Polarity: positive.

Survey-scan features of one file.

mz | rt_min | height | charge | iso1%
559.491 | 17.02 | 5.9e1 | - | -
523.475 | 17.02 | 4.5e1 | - | -
406.334 | 17.03 | 7.0e1 | - | -
506.471 | 17.03 | 6.6e1 | - | -
527.516 | 17.03 | 6.0e1 | - | -
768.724 | 17.03 | 2.9e1 | - | -
551.520 | 17.04 | 8.1e1 | - | -
625.511 | 17.04 | 2.8e1 | - | -
146.983 | 17.06 | 5.7e1 | - | -
368.380 | 17.06 | 3.0e1 | - | -
103.959 | 17.06 | 2.7e1 | - | -
637.639 | 17.07 | 8.4e1 | - | -
671.607 | 17.08 | 4.3e1 | - | -
493.455 | 17.08 | 4.1e1 | - | -
490.441 | 17.09 | 3.1e1 | - | -
443.337 | 17.10 | 8.1e1 | - | -
561.517 | 17.10 | 7.0e1 | - | -
528.550 | 17.10 | 6.8e1 | - | -
129.992 | 17.10 | 5.3e1 | - | -
665.678 | 17.11 | 7.7e1 | - | -
535.506 | 17.11 | 6.8e1 | - | -
728.727 | 17.11 | 5.1e1 | - | -
1006.722 | 17.11 | 2.8e1 | - | -
702.867 | 17.11 | 8.5e1 | - | -
700.657 | 17.11 | 8.0e1 | - | -
471.310 | 17.11 | 1.9e1 | - | -
399.314 | 17.12 | 8.2e1 | - | -
667.663 | 17.12 | 5.9e1 | - | -
587.533 | 17.14 | 6.9e1 | - | -
533.487 | 17.14 | 6.4e1 | - | -
744.497 | 17.14 | 3.9e1 | - | -
734.780 | 17.15 | 7.7e1 | - | -
480.448 | 17.16 | 4.4e1 | - | -
796.768 | 17.16 | 2.2e1 | - | -
575.535 | 17.17 | 8.9e1 | - | -
656.625 | 17.17 | 8.6e1 | - | -
506.467 | 17.17 | 6.9e1 | - | -
525.495 | 17.17 | 5.7e1 | - | -
1083.754 | 17.17 | 3.5e1 | - | -
537.517 | 17.17 | 8.8e1 | - | -
938.793 | 17.17 | 3.2e1 | - | -
520.496 | 17.18 | 8.8e1 | - | -
558.496 | 17.18 | 7.3e1 | - | -
613.587 | 17.18 | 6.6e1 | - | -
673.899 | 17.18 | 5.6e1 | - | -
482.466 | 17.19 | 5.7e1 | - | -
746.750 | 17.19 | 4.5e1 | - | -
603.565 | 17.21 | 8.8e1 | - | -
355.278 | 17.21 | 5.9e1 | - | -
605.913 | 17.21 | 4.8e1 | - | -
657.595 | 17.21 | 4.7e1 | - | -
468.463 | 17.21 | 4.3e1 | - | -
1042.780 | 17.21 | 4.3e1 | - | -
838.838 | 17.22 | 7.4e1 | - | -
726.679 | 17.22 | 4.8e1 | - | -
673.645 | 17.22 | 7.6e1 | - | -
146.985 | 17.22 | 5.6e1 | - | -
429.309 | 17.22 | 3.1e1 | - | -
702.672 | 17.23 | 8.0e1 | - | -
355.288 | 17.26 | 7.4e1 | - | -
714.690 | 17.26 | 6.4e1 | - | -
715.689 | 17.26 | 5.1e1 | - | -
146.981 | 17.26 | 4.1e1 | - | -
527.419 | 17.26 | 2.9e1 | - | -
1074.698 | 17.26 | 2.8e1 | - | -
484.467 | 17.28 | 5.2e1 | - | -
473.370 | 17.28 | 2.4e1 | - | -
555.541 | 17.29 | 6.3e1 | - | -
561.518 | 17.30 | 7.2e1 | - | -
355.283 | 17.30 | 6.8e1 | - | -
508.482 | 17.32 | 8.9e1 | - | -
494.468 | 17.32 | 7.7e1 | - | -
520.474 | 17.32 | 7.6e1 | - | -
615.564 | 17.33 | 7.4e1 | - | -
429.310 | 17.33 | 2.4e1 | - | -
706.714 | 17.34 | 7.1e1 | - | -
523.491 | 17.34 | 6.3e1 | - | -
809.867 | 17.34 | 4.9e1 | - | -
495.494 | 17.34 | 2.8e1 | - | -
589.544 | 17.35 | 8.8e1 | - | -
675.640 | 17.35 | 7.3e1 | - | -
537.501 | 17.35 | 6.2e1 | - | -
743.716 | 17.35 | 3.1e1 | - | -
754.691 | 17.35 | 2.9e1 | - | -
102.095 | 17.35 | 2.6e1 | - | -
665.665 | 17.38 | 8.9e1 | - | -
498.495 | 17.38 | 7.2e1 | - | -
525.505 | 17.38 | 6.4e1 | - | -
673.607 | 17.38 | 5.5e1 | - | -
496.484 | 17.39 | 7.8e1 | - | -
341.280 | 17.39 | 1.9e1 | - | -
601.545 | 17.39 | 8.2e1 | - | -
703.650 | 17.39 | 5.6e1 | - | -
129.989 | 17.39 | 5.1e1 | - | -
1042.804 | 17.39 | 4.4e1 | - | -
482.455 | 17.40 | 5.6e1 | - | -
469.926 | 17.41 | 7.6e1 | - | -
702.654 | 17.41 | 6.6e1 | - | -
549.509 | 17.42 | 7.5e1 | - | -
547.500 | 17.42 | 7.5e1 | - | -
443.329 | 17.42 | 7.1e1 | - | -
537.526 | 17.43 | 7.6e1 | - | -
144.990 | 17.44 | 8.6e1 | - | -
673.892 | 17.44 | 7.0e1 | - | -
741.869 | 17.44 | 6.3e1 | - | -
508.487 | 17.45 | 7.7e1 | - | -
675.669 | 17.45 | 7.4e1 | - | -
709.716 | 17.46 | 2.1e1 | - | -
612.533 | 17.47 | 6.5e1 | - | -
637.489 | 17.47 | 2.2e1 | - | -
572.514 | 17.48 | 7.4e1 | - | -
480.462 | 17.48 | 5.3e1 | - | -
422.350 | 17.48 | 3.1e1 | - | -
597.466 | 17.48 | 2.8e1 | - | -
684.639 | 17.49 | 8.1e1 | - | -
617.579 | 17.50 | 8.2e1 | - | -
512.497 | 17.50 | 7.0e1 | - | -
613.505 | 17.50 | 4.5e1 | - | -
974.821 | 17.50 | 8.0e1 | - | -
727.682 | 17.51 | 3.3e1 | - | -
144.984 | 17.52 | 8.4e1 | - | -
697.640 | 17.53 | 3.0e1 | - | -
760.717 | 17.53 | 2.8e1 | - | -
520.488 | 17.55 | 8.7e1 | - | -
549.504 | 17.55 | 7.5e1 | - | -
677.646 | 17.56 | 5.9e1 | - | -
523.506 | 17.56 | 5.2e1 | - | -
401.943 | 17.56 | 4.7e1 | - | -
500.502 | 17.56 | 4.6e1 | - | -
682.616 | 17.57 | 5.2e1 | - | -
698.649 | 17.58 | 6.7e1 | - | -
507.467 | 17.58 | 4.2e1 | - | -
486.495 | 17.58 | 3.7e1 | - | -
654.609 | 17.59 | 7.0e1 | - | -
877.830 | 17.59 | 5.1e1 | - | -
547.482 | 17.61 | 5.9e1 | - | -
129.988 | 17.61 | 5.1e1 | - | -
1081.784 | 17.61 | 4.1e1 | - | -
595.589 | 17.62 | 8.8e1 | - | -
642.592 | 17.62 | 7.3e1 | - | -
631.589 | 17.64 | 7.3e1 | - | -
714.677 | 17.64 | 5.0e1 | - | -
828.794 | 17.64 | 3.9e1 | - | -
703.676 | 17.64 | 3.7e1 | - | -
571.490 | 17.65 | 5.1e1 | - | -
730.660 | 17.65 | 2.4e1 | - | -
734.774 | 17.66 | 6.6e1 | - | -
1006.756 | 17.66 | 6.1e1 | - | -
1236.731 | 17.66 | 3.5e1 | - | -
700.647 | 17.66 | 5.3e1 | - | -
647.622 | 17.67 | 6.6e1 | - | -
537.514 | 17.67 | 5.3e1 | - | -
1353.733 | 17.67 | 4.3e1 | - | -
534.510 | 17.68 | 7.2e1 | - | -
600.534 | 17.68 | 7.1e1 | - | -
1074.749 | 17.68 | 5.9e1 | - | -
704.668 | 17.69 | 6.7e1 | - | -
907.804 | 17.69 | 6.4e1 | - | -
787.838 | 17.69 | 2.9e1 | - | -
877.839 | 17.70 | 6.6e1 | - | -
480.448 | 17.70 | 3.9e1 | - | -
637.642 | 17.71 | 8.1e1 | - | -
653.649 | 17.71 | 7.8e1 | - | -
727.674 | 17.71 | 2.8e1 | - | -
560.523 | 17.72 | 8.4e1 | - | -
1043.794 | 17.72 | 5.9e1 | - | -
685.455 | 17.72 | 4.6e1 | - | -
683.612 | 17.72 | 4.0e1 | - | -
907.828 | 17.73 | 4.6e1 | - | -
682.632 | 17.74 | 5.4e1 | - | -
1315.714 | 17.74 | 3.9e1 | - | -
642.596 | 17.75 | 8.1e1 | - | -
421.326 | 17.75 | 4.3e1 | - | -
656.623 | 17.76 | 8.1e1 | - | -
563.533 | 17.77 | 7.9e1 | - | -
701.607 | 17.77 | 5.2e1 | - | -
540.619 | 17.77 | 2.8e1 | - | -
494.476 | 17.77 | 5.7e1 | - | -
534.499 | 17.78 | 8.8e1 | - | -
510.496 | 17.79 | 9.0e1 | - | -
100.013 | 17.82 | 7.4e1 | - | -
525.702 | 17.83 | 5.6e1 | - | -
109.022 | 17.84 | 3.8e1 | - | -
246.864 | 17.86 | 7.4e1 | - | -
114.973 | 17.86 | 6.4e1 | - | -
156.969 | 17.86 | 6.2e1 | - | -
257.881 | 17.86 | 2.2e1 | - | -
291.849 | 17.87 | 1.8e1 | - | -
246.869 | 17.88 | 7.6e1 | - | -
259.892 | 17.88 | 6.3e1 | - | -
110.522 | 17.89 | 7.6e1 | - | -
111.979 | 17.91 | 7.2e1 | - | -
143.956 | 17.92 | 5.7e1 | - | -
136.470 | 17.92 | 2.1e1 | - | -
156.971 | 17.93 | 6.3e1 | - | -
152.999 | 17.93 | 2.1e1 | - | -
452.804 | 17.93 | 1.3e1 | - | -
505.796 | 17.94 | 1.4e1 | - | -
455.773 | 17.95 | 7.7e1 | 1 | 34
110.520 | 17.95 | 6.4e1 | - | -
579.734 | 17.96 | 3.3e1 | - | -
236.948 | 17.97 | 8.3e1 | - | -
578.739 | 17.97 | 6.2e1 | - | -
379.863 | 17.97 | 3.4e1 | - | -
574.682 | 17.97 | 1.8e1 | - | -
484.793 | 17.98 | 5.4e1 | - | -
652.668 | 17.98 | 3.4e1 | - | -
538.738 | 17.98 | 2.7e1 | - | -
133.972 | 17.99 | 2.5e1 | - | -
529.778 | 17.99 | 2.0e1 | - | -
111.976 | 17.99 | 5.7e1 | - | -
417.813 | 17.99 | 1.7e1 | - | -
338.848 | 18.00 | 7.7e1 | - | -
414.753 | 18.00 | 3.0e1 | - | -
503.770 | 18.01 | 5.0e1 | - | -
146.984 | 18.01 | 2.3e1 | - | -
576.710 | 18.01 | 1.9e1 | - | -
241.882 | 18.01 | 1.6e1 | - | -
473.740 | 18.01 | 1.4e1 | - | -
142.967 | 18.02 | 8.1e1 | - | -
410.785 | 18.02 | 4.5e1 | - | -
173.951 | 18.02 | 4.3e1 | - | -
165.452 | 18.03 | 8.9e1 | - | -
159.971 | 18.03 | 6.8e1 | - | -
305.855 | 18.03 | 3.6e1 | - | -
128.960 | 18.04 | 6.8e1 | - | -
110.523 | 18.04 | 6.4e1 | - | -
155.978 | 18.04 | 2.1e1 | - | -
111.517 | 18.04 | 1.6e1 | - | -
287.894 | 18.07 | 8.4e1 | - | -
111.522 | 18.07 | 1.9e1 | - | -
415.731 | 18.07 | 1.2e1 | - | -
166.468 | 18.08 | 8.4e0 | - | -
112.018 | 18.09 | 4.1e1 | - | -
133.973 | 18.09 | 1.5e1 | - | -
100.509 | 18.10 | 2.6e1 | - | -
310.847 | 18.11 | 5.1e1 | - | -
100.515 | 18.12 | 2.6e1 | - | -
157.997 | 18.13 | 1.3e1 | - | -
506.749 | 18.13 | 7.1e0 | - | -
149.958 | 18.15 | 3.6e1 | - | -
140.963 | 18.15 | 1.8e1 | - | -
554.741 | 18.15 | 8.1e0 | - | -
126.967 | 18.15 | 1.6e1 | - | -
109.024 | 18.16 | 8.4e0 | - | -
165.447 | 18.18 | 4.9e1 | - | -
345.828 | 18.18 | 1.3e1 | - | -
495.759 | 18.18 | 6.1e0 | - | -
185.966 | 18.19 | 4.6e1 | - | -
110.516 | 18.19 | 1.7e1 | - | -
124.954 | 18.20 | 6.1e0 | - | -
349.858 | 18.20 | 5.1e0 | - | -
158.003 | 18.21 | 1.5e1 | - | -
683.650 | 18.21 | 4.9e0 | - | -
133.985 | 18.21 | 6.1e0 | - | -
140.952 | 18.22 | 1.2e1 | - | -
149.952 | 18.23 | 3.8e1 | - | -
346.355 | 18.23 | 3.5e0 | - | -
507.737 | 18.24 | 1.3e1 | - | -
236.945 | 18.25 | 3.9e1 | - | -
276.907 | 18.26 | 1.8e1 | - | -
455.755 | 18.26 | 1.7e1 | - | -
460.767 | 18.26 | 4.1e0 | - | -
139.964 | 18.26 | 5.8e1 | - | -
100.508 | 18.26 | 1.5e1 | - | -
126.971 | 18.27 | 1.5e1 | - | -
141.008 | 18.28 | 8.6e0 | - | -
111.517 | 18.28 | 6.1e0 | - | -
563.699 | 18.28 | 5.1e0 | - | -
385.815 | 18.29 | 2.5e1 | - | -
256.905 | 18.30 | 1.1e1 | - | -
199.983 | 18.32 | 4.8e0 | - | -
230.922 | 18.32 | 3.2e0 | - | -
408.783 | 18.32 | 1.4e1 | - | -
260.878 | 18.32 | 6.4e0 | - | -
128.960 | 18.33 | 4.9e1 | - | -
157.040 | 18.33 | 1.1e1 | - | -
475.821 | 18.33 | 6.1e0 | - | -
142.831 | 18.33 | 5.1e0 | - | -
186.961 | 18.35 | 9.0e1 | - | -
234.942 | 18.35 | 7.6e1 | - | -
112.026 | 18.35 | 8.1e0 | - | -
151.955 | 18.36 | 2.1e1 | - | -
187.960 | 18.36 | 9.3e0 | - | -
112.979 | 18.36 | 5.3e0 | - | -
241.897 | 18.37 | 1.6e1 | - | -
111.984 | 18.37 | 1.6e1 | - | -
281.883 | 18.37 | 4.9e0 | - | -
103.956 | 18.39 | 5.1e0 | - | -
143.964 | 18.40 | 5.1e1 | - | -
111.973 | 18.40 | 1.7e1 | - | -
117.941 | 18.41 | 1.9e1 | - | -
139.966 | 18.42 | 5.8e1 | - | -
165.453 | 18.42 | 1.8e1 | - | -
201.019 | 18.42 | 6.1e0 | - | -
159.967 | 18.43 | 3.8e1 | - | -
139.026 | 18.43 | 1.9e1 | - | -
118.942 | 18.43 | 1.7e1 | - | -
112.963 | 18.43 | 1.4e1 | - | -
100.945 | 18.43 | 4.1e0 | - | -
303.880 | 18.46 | 1.4e1 | - | -
151.963 | 18.47 | 9.1e0 | - | -
191.929 | 18.47 | 6.7e0 | - | -
453.770 | 18.48 | 5.6e0 | - | -
114.970 | 18.48 | 2.0e1 | - | -
103.959 | 18.48 | 5.1e0 | - | -
111.034 | 18.50 | 3.8e1 | - | -
142.602 | 18.50 | 3.0e0 | - | -
112.010 | 18.52 | 6.1e0 | - | -
234.947 | 18.53 | 4.4e1 | - | -
211.920 | 18.53 | 5.1e0 | - | -
139.965 | 18.54 | 4.6e1 | - | -
129.043 | 18.54 | 1.2e1 | - | -
275.876 | 18.56 | 1.2e1 | - | -
130.004 | 18.56 | 8.1e0 | - | -
102.017 | 18.57 | 7.1e0 | - | -
163.939 | 18.58 | 1.7e1 | - | -
112.958 | 18.58 | 9.1e0 | - | -
143.966 | 18.59 | 5.2e1 | - | -
154.980 | 18.59 | 2.5e1 | - | -
111.030 | 18.59 | 2.5e1 | - | -
193.927 | 18.60 | 5.9e1 | - | -
142.966 | 18.60 | 5.2e1 | - | -
159.973 | 18.61 | 2.9e1 | - | -
113.963 | 18.63 | 7.0e1 | - | -
117.943 | 18.63 | 3.1e1 | - | -
107.956 | 18.64 | 1.7e1 | - | -
149.956 | 18.65 | 1.0e1 | - | -
118.936 | 18.67 | 3.9e1 | - | -
276.886 | 18.67 | 1.0e1 | - | -
135.948 | 18.70 | 3.7e1 | - | -
119.061 | 18.70 | 8.2e0 | - | -
259.871 | 18.70 | 4.1e0 | - | -
193.927 | 18.71 | 3.8e1 | - | -
131.926 | 18.72 | 5.9e0 | - | -
125.989 | 18.72 | 3.4e0 | - | -
119.938 | 18.72 | 3.0e0 | - | -
184.984 | 18.73 | 2.3e1 | - | -
115.978 | 18.73 | 4.1e0 | - | -
235.871 | 18.73 | 3.8e0 | - | -
311.863 | 18.73 | 3.0e0 | - | -
155.957 | 18.73 | 3.0e0 | - | -
143.961 | 18.74 | 5.4e1 | - | -
107.952 | 18.74 | 2.1e1 | - | -
159.957 | 18.75 | 1.5e1 | - | -
133.960 | 18.75 | 4.1e0 | - | -
100.505 | 18.75 | 4.0e0 | - | -
152.953 | 18.75 | 3.0e0 | - | -
130.967 | 18.76 | 6.6e1 | - | -
111.024 | 18.76 | 2.3e1 | - | -
317.828 | 18.76 | 5.1e0 | - | -
311.826 | 18.76 | 2.0e0 | - | -
276.862 | 18.77 | 8.1e0 | - | -
223.907 | 18.78 | 6.1e0 | - | -
130.972 | 18.80 | 7.9e1 | - | -
170.902 | 18.80 | 6.1e0 | - | -
191.945 | 18.81 | 6.1e0 | - | -
137.070 | 18.81 | 4.1e0 | - | -
159.965 | 18.82 | 2.2e1 | - | -
156.963 | 18.82 | 1.3e1 | - | -
106.997 | 18.82 | 9.1e0 | - | -
144.999 | 18.82 | 4.1e0 | - | -
128.946 | 18.84 | 2.3e1 | - | -
140.994 | 18.84 | 9.7e0 | - | -
185.966 | 18.84 | 3.0e0 | - | -
114.972 | 18.85 | 1.1e1 | - | -
195.910 | 18.85 | 8.1e0 | - | -
102.087 | 18.85 | 4.1e0 | - | -
206.993 | 18.86 | 2.0e0 | - | -
107.948 | 18.87 | 1.5e1 | - | -
128.026 | 18.87 | 3.0e0 | - | -
414.746 | 18.88 | 1.4e1 | - | -
235.854 | 18.88 | 4.1e0 | - | -
146.938 | 18.89 | 3.0e1 | - | -
163.944 | 18.89 | 1.7e1 | - | -
293.867 | 18.89 | 5.3e0 | - | -
193.924 | 18.91 | 3.1e1 | - | -
239.908 | 18.91 | 5.0e0 | - | -
112.961 | 18.92 | 6.1e0 | - | -
130.011 | 18.92 | 5.1e0 | - | -
158.005 | 18.92 | 9.8e0 | - | -
139.016 | 18.92 | 9.7e0 | - | -
265.860 | 18.92 | 3.0e0 | - | -
127.971 | 18.92 | 2.0e0 | - | -
143.960 | 18.93 | 5.4e1 | - | -
234.948 | 18.94 | 1.5e1 | - | -
203.045 | 18.94 | 5.1e0 | - | -
223.893 | 18.94 | 2.0e0 | - | -
145.930 | 18.95 | 2.5e1 | - | -
105.968 | 18.95 | 4.1e0 | - | -
365.818 | 18.96 | 3.0e0 | - | -
117.932 | 18.97 | 2.3e1 | - | -
171.154 | 18.97 | 2.3e0 | - | -
157.041 | 18.97 | 1.0e1 | - | -
116.950 | 18.97 | 6.1e0 | - | -
107.948 | 18.98 | 1.7e1 | - | -
102.007 | 18.98 | 5.1e0 | - | -
154.971 | 18.99 | 1.3e1 | - | -
309.866 | 18.99 | 3.0e0 | - | -
186.962 | 19.01 | 5.2e1 | - | -
